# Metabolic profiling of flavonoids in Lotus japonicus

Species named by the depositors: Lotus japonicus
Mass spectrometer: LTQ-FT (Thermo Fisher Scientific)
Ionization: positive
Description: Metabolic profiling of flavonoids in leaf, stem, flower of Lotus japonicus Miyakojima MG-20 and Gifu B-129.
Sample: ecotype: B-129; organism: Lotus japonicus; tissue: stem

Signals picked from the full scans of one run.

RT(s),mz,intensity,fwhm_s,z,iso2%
3163,821.905,6.5e3,54,-,-
3163,811.896,4.9e3,52,-,-
3166,811.396,1.4e4,112,-,-
3168,607.265,7.5e3,49,-,-
3168,1217.552,7.2e3,47,-,-
3173,1163.662,1.1e4,20,-,-
3173,819.963,5.3e3,56,-,-
3173,842.854,4.4e3,29,-,-
3173,550.867,3.2e3,28,-,-
3176,235.180,2.2e4,20,-,-
3176,1119.681,6.4e3,139,-,-
3179,1048.230,5.2e3,47,-,-
3182,841.854,9.5e3,136,-,-
3182,612.806,4.6e3,37,-,-
3185,309.998,1.5e4,56,-,-
3185,812.919,7.2e3,33,-,-
3185,420.939,6.4e3,138,-,-
3185,609.258,6.4e3,39,1,-
3185,561.831,5.5e3,90,-,-
3185,275.425,5.3e3,65,-,-
3185,270.308,4.9e3,72,-,-
3185,407.997,4.6e3,44,-,-
3189,235.180,2.0e4,18,-,-
3189,378.035,1.2e4,95,-,-
3189,367.236,6.9e3,166,-,-
3189,203.095,6.2e3,32,-,-
3189,271.664,4.0e3,33,-,-
3191,409.493,8.9e3,33,2,-
3191,420.688,7.9e3,86,-,-
3197,305.143,1.1e4,73,-,-
3197,820.994,5.7e3,21,-,-
3197,406.499,5.2e3,42,-,-
3197,275.427,3.7e3,24,-,-
3200,308.001,1.4e4,39,-,-
3200,859.985,6.1e3,45,-,-
3200,680.882,5.2e3,19,-,-
3200,814.949,4.1e3,64,-,-
3204,810.879,5.5e3,44,-,-
3204,420.941,5.5e3,28,-,-
3207,1121.731,7.4e3,43,-,-
